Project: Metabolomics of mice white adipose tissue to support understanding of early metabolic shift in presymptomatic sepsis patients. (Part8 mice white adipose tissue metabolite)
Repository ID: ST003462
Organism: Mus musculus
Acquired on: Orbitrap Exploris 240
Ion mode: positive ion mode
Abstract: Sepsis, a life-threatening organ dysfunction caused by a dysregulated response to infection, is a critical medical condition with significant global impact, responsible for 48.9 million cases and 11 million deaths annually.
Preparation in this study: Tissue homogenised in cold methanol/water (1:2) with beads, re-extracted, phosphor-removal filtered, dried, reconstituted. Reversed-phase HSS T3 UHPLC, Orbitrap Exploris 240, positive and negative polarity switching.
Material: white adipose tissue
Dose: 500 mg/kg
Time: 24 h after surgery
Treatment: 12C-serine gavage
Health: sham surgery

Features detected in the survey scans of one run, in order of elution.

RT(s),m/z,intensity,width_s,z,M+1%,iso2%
246,252.144,1.0e5,17,1,11,-
248,150.055,6.6e4,9,-,-,-
248,96.982,5.2e4,10,-,-,-
249,69.045,4.5e5,144,-,-,-
249,88.076,2.4e5,10,-,-,-
249,168.065,7.1e4,9,-,-,-
251,94.065,5.9e4,7,-,-,-
251,162.956,2.4e5,120,-,-,-
251,462.825,1.2e5,9,-,-,-
251,163.940,9.9e4,123,-,-,-
251,470.812,8.3e4,10,-,-,-
251,363.790,8.1e4,86,-,-,-
252,132.102,3.2e5,6,1,7,-
252,86.096,2.6e5,6,1,6,-
252,79.956,1.0e5,10,-,-,-
252,467.801,7.8e4,11,-,-,-
252,381.800,6.2e4,84,-,-,-
253,114.091,2.2e5,16,-,-,-
253,484.828,1.3e5,11,1,18,13
253,90.971,1.3e5,28,-,-,-
253,485.811,8.6e4,10,1,16,-
253,265.889,6.4e4,86,-,-,-
255,74.096,4.3e5,84,-,-,-
255,254.139,1.2e5,5,1,14,-
255,103.050,8.1e4,18,-,-,-
256,114.091,2.5e5,5,-,-,-
256,119.959,1.6e5,17,-,-,-
256,88.076,2.7e5,16,-,-,-
256,148.977,2.0e5,82,-,-,-
256,118.966,2.0e5,38,-,-,-
256,216.978,8.0e4,5,-,-,-
256,295.891,6.4e4,82,-,-,-
256,75.969,5.9e4,131,-,-,-
257,335.006,4.8e5,3,1,11,47
257,138.043,2.7e5,4,-,-,-
257,273.084,2.7e5,3,-,-,-
257,175.002,1.7e5,3,-,-,-
257,121.954,7.4e4,301,-,-,-
258,215.994,2.6e5,5,-,-,-
258,225.126,1.1e5,6,-,-,-
258,217.992,1.1e5,5,-,-,-
260,181.026,3.0e5,3,-,-,-
262,132.958,4.8e5,13,-,-,-
262,184.118,5.2e4,9,-,-,-
263,152.107,4.8e5,7,1,12,-
263,189.073,4.7e5,11,1,8,-
263,146.118,4.3e5,11,1,7,-
263,139.050,3.2e5,4,-,-,-
263,121.040,2.1e5,3,-,-,-
263,75.044,9.3e4,10,-,-,-
263,119.070,7.4e4,10,-,-,-
263,464.722,6.1e4,86,-,-,-
263,262.129,3.3e5,3,-,-,-
263,112.051,2.1e5,4,-,-,-
265,182.081,3.2e5,3,-,-,-
265,165.055,1.4e5,3,-,-,-
265,83.060,8.6e4,85,-,-,-
265,136.076,7.6e4,4,-,-,-
265,166.086,5.4e4,4,-,-,-
266,114.091,2.7e5,10,-,-,-
266,73.969,2.2e5,7,-,-,-
267,431.819,9.8e4,44,-,-,-
268,239.248,1.0e5,3,-,-,-
269,74.060,4.3e5,3,1,3,-
271,307.083,4.4e5,3,2,21,-
271,88.968,7.4e4,19,-,-,-
271,102.091,1.9e5,3,-,-,-
272,261.144,4.5e5,3,-,-,-
272,282.120,9.8e4,3,-,-,-
273,117.055,1.5e5,8,-,-,-
276,245.077,5.7e5,2,-,-,-
276,172.146,1.1e5,3,-,-,-
276,172.170,1.0e5,4,-,-,-
276,96.081,9.4e4,3,-,-,-
276,153.139,8.1e4,2,-,-,-
276,444.926,7.2e4,2,-,-,-
277,154.123,1.9e5,3,-,-,-
277,118.123,1.7e5,3,-,-,-
278,192.087,5.2e4,4,-,-,-
278,136.062,1.2e5,22,-,-,-
279,102.128,8.7e4,73,-,-,-
280,196.181,4.1e5,3,1,9,-
280,86.060,2.4e5,4,-,-,-
280,96.044,1.6e5,28,-,-,-
280,266.139,5.2e4,16,-,-,-
281,210.112,1.9e5,9,1,10,-
283,252.123,1.9e5,12,1,15,-
284,202.004,2.0e5,3,-,-,-
284,124.052,1.7e5,4,-,-,-
284,200.074,1.0e5,3,-,-,-
284,204.002,8.2e4,3,-,-,-
284,121.040,5.2e4,16,-,-,-
284,250.144,1.8e5,8,1,17,-
286,135.044,7.1e4,7,-,-,-
287,198.209,1.1e5,3,-,-,-
287,230.175,7.8e4,2,-,-,-
288,339.059,1.7e5,2,-,-,-
289,217.068,8.5e4,19,-,-,-
289,89.071,7.8e4,148,-,-,-
289,218.175,6.7e4,3,-,-,-
289,229.155,5.6e4,4,-,-,-
290,236.128,3.5e5,11,1,14,-
291,156.138,4.6e5,4,1,10,-
291,276.144,9.0e4,3,-,-,-
291,89.964,3.2e5,46,-,-,-
291,177.076,8.3e4,14,-,-,-
293,159.013,1.1e5,112,-,-,-
293,212.206,1.1e5,4,2,25,-
294,112.112,6.0e4,3,-,-,-
296,167.118,5.5e4,4,-,-,-
296,238.144,3.0e5,16,-,-,-
296,153.066,7.8e4,3,-,-,-
298,178.123,1.2e5,12,1,16,-
300,385.129,1.8e5,3,-,-,-
300,478.108,9.6e4,3,-,-,-
301,246.206,2.2e5,3,-,-,-
301,131.070,7.4e4,47,-,-,-
303,282.170,6.7e4,7,-,-,-
303,262.165,5.9e5,3,1,13,-
303,138.043,3.4e5,3,-,-,-
303,599.090,2.5e5,3,-,-,-
303,313.126,2.2e5,3,-,-,-
303,348.036,2.0e5,4,-,-,-
303,369.013,1.8e5,3,-,-,-
303,159.028,9.9e4,3,-,-,-
303,274.201,9.9e4,3,-,-,-
303,199.128,7.8e4,3,-,-,-
303,173.961,7.4e4,149,-,-,-
303,153.066,6.2e4,3,-,-,-
304,362.086,2.3e5,2,-,-,-
304,182.058,9.4e4,3,-,-,-
304,350.034,8.8e4,4,-,-,-
305,165.031,1.0e5,3,-,-,-
305,245.100,4.0e5,23,1,11,-
307,199.180,3.1e5,19,1,12,-
307,284.099,1.8e5,2,-,-,-
307,152.057,1.6e5,4,-,-,-
308,246.206,1.4e5,3,-,-,-
308,130.159,6.3e4,13,-,-,-
309,173.078,2.5e5,4,-,-,-
309,168.123,2.1e5,4,-,-,-
309,133.086,2.1e5,4,-,-,-
309,187.144,1.7e5,3,-,-,-
309,348.070,5.8e4,3,-,-,-
310,213.160,7.6e4,139,-,-,-
311,115.075,1.4e5,31,-,-,-
311,83.049,6.0e4,36,-,-,-
311,187.155,5.3e4,6,-,-,-
312,236.128,2.9e5,10,1,16,-
312,485.359,2.8e5,2,-,-,-
313,99.044,4.4e5,3,-,-,-
313,71.049,6.5e4,5,-,-,-
314,163.123,7.3e4,2,-,-,-
315,160.076,2.1e5,3,-,-,-
315,152.057,1.8e5,6,-,-,-
316,264.159,6.7e4,4,-,-,-
317,165.031,2.9e5,9,1,7,-
318,88.076,3.1e5,61,-,-,-
318,240.144,1.2e5,7,-,-,-
318,149.081,8.6e4,48,-,-,-
318,485.811,7.4e4,25,-,-,-
318,131.070,1.2e5,18,-,-,-
318,281.912,6.0e4,47,-,-,-
320,302.196,4.9e5,3,1,17,-
320,307.065,3.1e5,2,-,-,-
320,122.096,9.5e4,8,-,-,-
321,255.207,9.0e4,2,-,-,-
323,250.144,2.8e5,6,1,16,-
323,220.146,1.2e5,3,-,-,-
323,367.332,5.6e4,3,-,-,-
324,276.108,1.8e5,10,1,12,-
324,101.060,1.2e5,38,-,-,-
327,149.961,9.7e4,146,-,-,-
327,314.850,7.3e4,26,-,-,-
328,252.109,4.9e5,5,1,9,-
328,136.062,1.3e5,7,-,-,-
328,100.112,1.3e5,48,-,-,-
328,239.175,6.1e4,2,-,-,-
328,138.128,2.8e5,4,-,-,-
328,144.138,2.1e5,3,-,-,-
328,278.889,5.9e4,26,-,-,-
330,239.149,2.4e5,3,-,-,-
330,256.175,1.9e5,3,-,-,-
330,391.013,5.6e4,5,-,-,-
330,441.973,5.4e4,5,-,-,-
331,595.288,2.6e5,3,-,-,-
331,291.064,2.3e5,4,-,-,-
331,129.128,1.9e5,3,-,-,-
331,768.416,1.4e5,2,-,-,-
331,784.888,1.4e5,3,-,-,-
331,479.260,1.3e5,3,-,-,-
331,218.100,1.1e5,3,-,-,-
331,278.057,7.9e4,3,-,-,-
331,537.131,6.2e4,3,-,-,-
332,823.343,6.0e5,3,1,37,-
332,138.093,5.4e5,3,-,-,-
332,611.761,5.3e5,3,-,-,-
332,600.771,5.2e5,3,2,109,-
332,175.134,4.9e5,3,-,-,-
332,801.361,4.7e5,3,-,-,-
332,558.341,4.5e5,3,-,-,-
332,679.851,4.4e5,3,-,-,-
332,687.334,4.2e5,3,2,82,-
332,811.851,3.7e5,3,2,88,-
332,973.483,3.3e5,3,1,67,-
332,628.233,3.1e5,3,2,59,-
332,195.112,2.8e5,3,-,-,-
332,109.092,2.8e5,3,-,-,-
332,679.349,2.8e5,3,-,-,-
332,792.873,2.8e5,3,2,126,-
332,446.182,2.7e5,3,-,-,-
332,698.323,2.7e5,3,-,-,-
332,773.395,2.6e5,3,-,-,-
332,686.832,2.6e5,3,-,-,-
332,800.358,2.5e5,3,-,-,-
332,745.429,2.3e5,3,-,-,-
332,136.081,2.2e5,3,-,-,-
332,600.271,2.2e5,3,-,-,-
332,400.178,2.2e5,3,-,-,-
332,611.260,2.2e5,3,-,-,-
332,113.087,2.1e5,3,-,-,-
332,423.167,2.0e5,3,-,-,-
332,623.757,2.0e5,3,-,-,-
332,804.366,1.8e5,3,-,-,-
332,258.089,1.8e5,3,-,-,-
332,155.097,1.6e5,3,-,-,-
332,627.733,1.6e5,3,-,-,-
332,674.238,1.5e5,3,-,-,-
332,972.481,1.5e5,3,-,-,-
332,315.064,1.4e5,3,-,-,-
332,447.189,1.4e5,3,-,-,-
332,442.188,1.4e5,3,-,-,-
332,273.055,1.4e5,3,-,-,-
332,385.213,1.3e5,3,-,-,-
332,108.086,1.3e5,3,-,-,-
332,664.172,1.2e5,3,-,-,-
332,437.162,1.1e5,3,-,-,-
332,212.092,1.0e5,3,-,-,-
332,827.822,9.6e4,2,-,-,-
332,112.081,8.9e4,3,-,-,-
332,868.341,8.6e4,5,-,-,-
332,305.079,8.1e4,3,-,-,-
332,272.066,7.7e4,3,-,-,-
332,98.099,7.6e4,3,-,-,-
332,183.058,6.9e4,3,-,-,-
332,141.000,6.4e4,115,-,-,-
332,124.039,5.4e4,9,-,-,-
332,172.124,2.5e5,3,-,-,-
332,225.196,1.5e5,3,-,-,-
332,296.043,1.2e5,5,-,-,-
332,175.036,7.8e4,313,-,-,-
332,406.012,7.1e4,5,-,-,-
333,391.997,9.0e4,6,-,-,-
333,103.979,5.3e4,141,-,-,-
334,209.102,3.9e5,4,-,-,-
334,265.080,1.4e5,3,-,-,-
334,163.096,1.1e5,4,-,-,-
334,127.050,6.4e4,6,-,-,-
334,208.133,3.1e5,5,1,13,-
334,100.076,2.4e5,23,-,-,-
334,231.084,9.5e4,3,-,-,-
334,191.091,6.4e4,4,-,-,-
335,184.170,1.1e5,3,-,-,-
335,247.115,6.8e4,4,-,-,-
336,384.772,4.9e5,3,2,53,-
336,256.850,1.2e5,3,-,-,-
336,136.112,9.3e4,10,-,-,-
336,300.217,4.3e5,3,-,-,-
336,221.170,3.2e5,3,-,-,-
337,222.149,2.5e5,4,1,15,6
337,167.091,2.1e5,67,-,-,-
337,241.154,5.9e4,6,-,-,-
338,359.104,2.5e5,3,-,-,-
338,467.348,1.2e5,3,-,-,-
338,431.819,5.9e4,29,-,-,-
339,97.076,3.2e5,43,-,-,-
339,264.159,1.4e5,3,-,-,-
339,234.178,7.8e4,3,-,-,-
339,128.143,5.5e4,7,-,-,-
341,217.105,4.6e5,3,-,-,-
341,177.112,4.6e5,3,-,-,-
341,107.070,2.6e5,5,-,-,-
341,212.149,1.3e5,3,-,-,-
341,180.102,9.7e4,6,-,-,-
341,127.075,9.4e4,4,-,-,-
341,241.215,3.1e5,3,-,-,-
343,318.191,1.0e5,3,-,-,-
344,282.883,7.2e4,58,-,-,-
345,179.091,1.0e5,4,-,-,-
345,250.144,7.9e4,9,-,-,-
345,73.028,7.1e4,5,-,-,-
345,300.202,3.5e5,4,-,-,-
345,283.175,2.0e5,4,-,-,-
345,264.188,1.4e5,3,-,-,-
345,484.828,6.6e4,33,-,-,-
346,346.222,1.5e5,3,-,-,-
346,293.191,9.2e4,3,-,-,-
346,79.956,5.5e4,36,-,-,-
347,664.785,9.8e4,5,2,63,-
347,485.811,6.1e4,33,-,-,-
348,242.100,5.6e5,3,-,-,-
348,202.107,2.8e5,3,-,-,-
348,90.055,2.0e5,3,-,-,-
348,184.097,9.7e4,3,-,-,-
348,517.778,5.7e4,40,-,-,-
348,269.159,5.0e5,5,1,14,-
348,265.196,7.6e4,3,-,-,-
348,286.186,6.1e4,5,-,-,-
350,234.177,2.7e5,3,-,-,-
350,193.138,2.4e5,2,-,-,-
350,467.348,1.8e5,3,-,-,-
350,196.170,2.5e5,5,-,-,-
350,206.139,2.1e5,5,1,11,-
350,165.112,9.3e4,5,-,-,-
351,254.094,1.0e5,3,-,-,-
351,181.072,6.1e4,4,-,-,-
351,137.970,5.8e4,49,-,-,-
352,285.217,5.6e4,4,-,-,-
352,115.039,3.3e5,3,-,-,-
352,263.889,1.5e5,66,-,-,-
353,252.109,1.5e5,4,-,-,-
354,362.759,8.0e4,3,-,-,-
355,269.159,3.9e5,3,1,13,-
355,157.083,9.5e4,6,-,-,-
355,128.071,7.1e4,68,-,-,-
355,270.155,2.3e5,3,-,-,-
355,292.201,1.9e5,3,-,-,-
355,300.199,1.4e5,3,-,-,-
355,255.207,8.1e4,4,-,-,-
355,235.118,7.2e4,3,-,-,-
355,207.123,5.5e4,4,-,-,-
356,258.170,3.4e5,3,-,-,-
356,293.191,3.1e5,3,-,-,-
356,85.065,2.3e5,3,-,-,-
356,585.375,1.4e5,2,-,-,-
356,375.767,9.1e4,3,2,53,-
357,159.102,3.6e5,3,-,-,-
357,264.188,2.4e5,3,-,-,-
357,95.060,1.7e5,6,-,-,-
357,527.366,1.0e5,8,-,-,-
357,145.134,5.4e4,66,-,-,-
358,250.093,3.8e5,3,-,-,-
358,344.228,3.6e5,3,-,-,-
358,201.110,1.1e5,2,-,-,-
359,165.112,2.4e5,3,-,-,-
359,103.075,1.0e5,4,-,-,-
359,199.108,6.2e4,4,-,-,-
359,183.149,1.5e5,3,-,-,-
360,89.060,6.0e5,3,-,-,-
360,261.131,3.8e5,3,-,-,-
360,177.112,3.6e5,3,-,-,-
360,163.977,2.3e5,123,-,-,-
360,434.780,1.2e5,3,-,-,-
361,362.759,2.2e5,3,-,-,-
361,186.112,9.7e4,3,-,-,-
361,131.070,7.4e4,66,-,-,-
361,195.113,5.7e4,5,-,-,-
361,178.134,2.8e5,3,-,-,-
361,375.767,1.8e5,3,2,55,-
361,263.684,7.1e4,6,-,-,-
362,351.243,4.7e5,4,3,60,-
362,526.361,3.7e5,4,2,61,-
362,269.197,5.6e4,3,-,-,-
363,313.186,4.0e5,5,1,15,-
363,208.133,1.4e5,7,-,-,-
363,142.159,1.2e5,3,-,-,-
364,292.201,2.4e5,3,-,-,-
364,330.212,1.8e5,5,-,-,-
364,347.145,1.3e5,3,-,-,-
364,168.138,5.8e4,10,-,-,-
365,171.115,7.9e4,3,-,-,-
366,434.780,1.6e5,4,-,-,-
366,328.160,1.6e5,3,-,-,-
367,135.102,4.1e5,8,1,6,-
367,388.254,3.1e5,3,-,-,-
367,117.091,2.7e5,8,-,-,-
367,157.083,2.5e5,6,-,-,-
367,203.091,1.2e5,3,-,-,-
368,113.096,4.0e5,5,-,-,-
368,222.149,3.9e5,3,1,13,-
368,158.118,2.9e5,6,-,-,-
368,95.086,1.8e5,7,-,-,-
368,115.075,1.7e5,5,-,-,-
368,203.139,1.7e5,6,-,-,-
368,177.112,1.7e5,4,-,-,-
368,152.128,8.8e4,8,-,-,-
368,219.123,8.8e4,4,-,-,-
368,241.095,8.4e4,4,-,-,-
368,286.186,5.6e4,4,-,-,-
368,313.186,3.5e5,3,-,-,-
368,125.107,5.4e4,11,-,-,-
369,333.300,7.4e4,208,-,-,-
369,334.479,6.9e4,7,-,-,-
370,188.071,3.4e5,3,-,-,-
370,205.097,2.2e5,3,-,-,-
370,445.636,2.0e5,7,3,92,-
370,179.128,1.9e5,3,-,-,-
370,293.123,1.8e5,2,-,-,-
370,282.170,1.8e5,4,-,-,-
370,146.081,9.8e4,313,-,-,-
